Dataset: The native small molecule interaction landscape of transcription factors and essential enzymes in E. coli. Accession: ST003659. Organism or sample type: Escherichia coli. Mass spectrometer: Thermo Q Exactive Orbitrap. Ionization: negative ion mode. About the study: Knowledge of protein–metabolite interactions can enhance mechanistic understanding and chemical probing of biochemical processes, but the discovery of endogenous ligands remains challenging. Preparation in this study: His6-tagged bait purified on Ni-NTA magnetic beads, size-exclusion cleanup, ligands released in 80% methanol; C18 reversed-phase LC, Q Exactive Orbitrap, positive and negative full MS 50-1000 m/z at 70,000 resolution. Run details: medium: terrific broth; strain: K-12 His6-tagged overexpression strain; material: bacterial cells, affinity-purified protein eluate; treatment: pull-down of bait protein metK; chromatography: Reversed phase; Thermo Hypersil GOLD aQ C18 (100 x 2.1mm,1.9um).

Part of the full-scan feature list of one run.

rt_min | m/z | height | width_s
0.72 | 193.910 | 1.2e4 | 22
0.72 | 123.027 | 9.3e3 | 10
0.75 | 241.976 | 6.3e4 | 30
0.75 | 284.867 | 2.0e4 | 39
0.75 | 116.893 | 1.7e4 | 45
0.75 | 166.983 | 1.3e4 | 18
0.77 | 426.836 | 1.4e4 | 28
0.77 | 130.094 | 1.1e4 | 12
0.77 | 267.160 | 1.0e4 | 10
0.77 | 283.118 | 9.8e3 | 12
0.79 | 141.029 | 1.5e4 | 40
0.79 | 107.049 | 9.9e3 | 28
0.79 | 390.831 | 8.7e3 | 8
0.81 | 277.144 | 1.2e4 | 10
0.81 | 231.005 | 8.8e3 | 17
0.83 | 205.086 | 1.1e4 | 19
0.83 | 201.131 | 9.9e3 | 12
0.87 | 208.934 | 5.7e4 | 9
0.91 | 124.039 | 1.1e5 | 7
0.91 | 341.145 | 1.1e5 | 6
0.91 | 217.034 | 1.1e5 | 5
0.91 | 243.050 | 1.0e5 | 5
0.91 | 353.145 | 1.0e5 | 5
0.91 | 196.024 | 1.0e5 | 5
0.91 | 265.092 | 9.8e4 | 5
0.91 | 105.018 | 9.8e4 | 5
0.91 | 263.077 | 9.5e4 | 5
0.91 | 275.078 | 8.7e4 | 5
0.91 | 210.040 | 8.6e4 | 5
0.91 | 249.061 | 8.6e4 | 5
0.91 | 157.013 | 8.4e4 | 5
0.91 | 257.066 | 8.2e4 | 5
0.91 | 200.055 | 8.1e4 | 7
0.91 | 295.103 | 7.9e4 | 5
0.91 | 289.093 | 7.9e4 | 5
0.91 | 199.024 | 7.6e4 | 5
0.91 | 181.013 | 7.5e4 | 6
0.91 | 158.045 | 7.5e4 | 6
0.91 | 227.055 | 7.4e4 | 6
0.91 | 277.093 | 6.5e4 | 6
0.91 | 213.039 | 6.1e4 | 5
0.91 | 242.066 | 6.0e4 | 6
0.91 | 154.049 | 5.5e4 | 5
0.91 | 124.990 | 4.6e4 | 5
0.93 | 120.995 | 1.1e5 | 5
0.93 | 323.134 | 1.0e5 | 6
0.93 | 114.018 | 9.3e4 | 9
0.93 | 269.078 | 7.0e4 | 6
0.93 | 154.013 | 5.7e4 | 5
0.93 | 172.060 | 4.9e4 | 6
0.96 | 295.818 | 1.1e5 | 6
0.96 | 184.060 | 1.1e5 | 7
0.96 | 111.007 | 1.1e5 | 11
0.96 | 169.049 | 1.1e5 | 9
0.96 | 229.071 | 1.1e5 | 7
0.96 | 244.118 | 1.1e5 | 5
0.96 | 259.082 | 1.0e5 | 6
0.96 | 325.150 | 9.4e4 | 6
0.96 | 307.139 | 8.6e4 | 6
0.96 | 367.160 | 7.5e4 | 6
0.96 | 241.071 | 7.4e4 | 6
0.96 | 337.150 | 6.4e4 | 5
0.98 | 248.973 | 1.2e5 | 7
0.98 | 261.134 | 1.1e5 | 5
0.98 | 167.034 | 1.1e5 | 6
0.98 | 154.086 | 1.1e5 | 5
0.98 | 275.113 | 1.1e5 | 6
0.98 | 210.076 | 1.0e5 | 6
0.98 | 243.087 | 1.0e5 | 6
0.98 | 261.098 | 9.6e4 | 7
0.98 | 209.045 | 9.6e4 | 5
0.98 | 273.098 | 9.5e4 | 7
0.98 | 257.103 | 9.3e4 | 6
0.98 | 226.986 | 8.9e4 | 7
0.98 | 139.002 | 8.7e4 | 6
0.98 | 229.107 | 8.7e4 | 6
0.98 | 182.045 | 8.2e4 | 5
0.98 | 287.113 | 8.1e4 | 5
0.98 | 194.045 | 7.8e4 | 5
0.98 | 291.145 | 7.7e4 | 5
0.98 | 225.076 | 7.4e4 | 6
0.98 | 166.050 | 7.3e4 | 6
0.98 | 239.128 | 7.1e4 | 6
0.98 | 229.144 | 6.9e4 | 6
1.00 | 317.160 | 1.1e5 | 5
1.00 | 273.134 | 1.1e5 | 6
1.00 | 162.893 | 1.0e5 | 8
1.00 | 159.101 | 9.9e4 | 8
1.00 | 241.996 | 9.2e4 | 8
1.00 | 253.082 | 8.8e4 | 5
1.02 | 114.935 | 9.2e4 | 5
1.03 | 506.904 | 1.0e5 | 6
1.05 | 227.165 | 1.1e5 | 9
1.05 | 125.991 | 9.9e4 | 6
1.07 | 147.065 | 9.6e4 | 14
1.07 | 401.910 | 8.3e4 | 8
1.09 | 1085.304 | 1.2e5 | 12
1.09 | 337.920 | 1.1e5 | 12
1.09 | 621.814 | 1.1e5 | 15
1.11 | 754.415 | 1.2e5 | 10
1.11 | 1131.625 | 1.1e5 | 9
1.11 | 1101.652 | 1.1e5 | 7
1.11 | 189.942 | 1.0e5 | 22
1.11 | 567.829 | 1.0e5 | 10
1.11 | 769.770 | 1.0e5 | 9
1.11 | 540.822 | 1.0e5 | 14
1.11 | 874.044 | 9.0e4 | 5
1.13 | 647.291 | 9.7e4 | 10
1.13 | 444.894 | 8.8e4 | 12
1.15 | 269.958 | 1.0e5 | 12
1.15 | 628.828 | 1.0e5 | 12
1.15 | 134.972 | 1.0e5 | 23
1.15 | 489.852 | 8.9e4 | 12
1.15 | 547.325 | 8.3e4 | 9
1.17 | 253.927 | 1.0e5 | 15
1.17 | 376.883 | 8.5e4 | 13
1.19 | 119.052 | 1.2e5 | 18
1.19 | 127.896 | 8.5e4 | 12
1.19 | 648.772 | 7.8e4 | 12
1.21 | 167.052 | 9.2e4 | 17
1.21 | 226.931 | 6.8e4 | 14
1.25 | 373.884 | 1.1e5 | 17
1.25 | 336.891 | 1.1e5 | 14
1.25 | 123.969 | 5.1e4 | 11
1.25 | 162.904 | 4.4e4 | 16
1.27 | 203.986 | 7.0e4 | 17
1.27 | 147.065 | 6.7e4 | 41
1.27 | 331.893 | 6.2e4 | 11
1.29 | 137.890 | 5.5e4 | 17
1.29 | 481.855 | 5.4e4 | 8
1.29 | 225.007 | 4.9e4 | 14
1.29 | 248.973 | 4.9e4 | 22
1.29 | 163.014 | 4.2e4 | 13
1.29 | 896.036 | 4.0e4 | 10
1.31 | 390.831 | 6.6e4 | 24
1.31 | 136.961 | 5.3e4 | 50
1.31 | 296.908 | 5.0e4 | 13
1.31 | 324.859 | 4.2e4 | 15
1.33 | 199.954 | 8.0e4 | 16
1.33 | 166.039 | 5.0e4 | 12
1.33 | 267.123 | 3.4e4 | 37
1.35 | 152.977 | 3.2e4 | 13
1.37 | 179.091 | 2.9e4 | 45
1.39 | 119.034 | 6.0e4 | 45
1.39 | 350.838 | 5.1e4 | 19
1.39 | 456.802 | 4.9e4 | 21
1.39 | 116.070 | 3.8e4 | 66
1.41 | 125.899 | 7.7e4 | 10
1.41 | 138.909 | 2.9e4 | 28
1.43 | 147.029 | 6.4e4 | 38
1.47 | 175.060 | 9.2e4 | 29
1.47 | 189.039 | 3.0e4 | 28
1.47 | 241.975 | 2.9e4 | 19
1.49 | 219.087 | 5.4e4 | 16
1.49 | 217.071 | 4.5e4 | 25
1.49 | 184.060 | 4.3e4 | 22
1.49 | 203.055 | 4.3e4 | 22
1.49 | 247.082 | 4.1e4 | 16
1.49 | 169.848 | 2.8e4 | 15
1.49 | 232.090 | 2.3e4 | 6
1.49 | 215.055 | 2.1e4 | 5
1.51 | 244.874 | 9.9e4 | 42
1.51 | 125.899 | 9.3e4 | 9
1.53 | 229.071 | 3.2e4 | 21
1.53 | 118.941 | 2.5e4 | 60
1.53 | 228.087 | 2.4e4 | 11
1.53 | 114.935 | 2.4e4 | 8
1.53 | 143.914 | 2.0e4 | 9
1.55 | 198.040 | 6.5e4 | 16
1.55 | 156.920 | 5.9e4 | 49
1.55 | 245.102 | 5.6e4 | 24
1.55 | 257.102 | 4.2e4 | 30
1.55 | 261.134 | 3.7e4 | 16
1.55 | 214.832 | 3.6e4 | 13
1.55 | 212.834 | 2.8e4 | 11
1.55 | 325.293 | 2.7e4 | 299
1.55 | 201.095 | 2.0e4 | 16
1.55 | 259.082 | 1.9e4 | 8
1.57 | 170.081 | 1.0e5 | 38
1.57 | 277.129 | 9.8e4 | 16
1.57 | 259.118 | 4.7e4 | 26
1.57 | 275.113 | 3.0e4 | 14
1.57 | 171.019 | 2.9e4 | 328
1.57 | 235.118 | 2.4e4 | 21
1.57 | 255.087 | 2.0e4 | 9
1.59 | 126.091 | 4.5e4 | 24
1.59 | 118.028 | 2.5e4 | 66
1.59 | 116.938 | 1.9e4 | 22
1.61 | 153.018 | 1.9e4 | 9
1.61 | 283.191 | 1.7e4 | 22
1.64 | 168.029 | 3.1e4 | 15
1.66 | 214.942 | 1.7e4 | 6
1.68 | 630.783 | 1.8e4 | 8
1.68 | 186.971 | 1.4e4 | 9
1.72 | 767.735 | 2.2e4 | 14
1.74 | 330.308 | 1.9e4 | 133
1.76 | 368.383 | 2.1e4 | 14
1.76 | 169.015 | 1.4e4 | 40
1.78 | 109.039 | 1.6e4 | 43
1.78 | 152.070 | 1.6e4 | 8
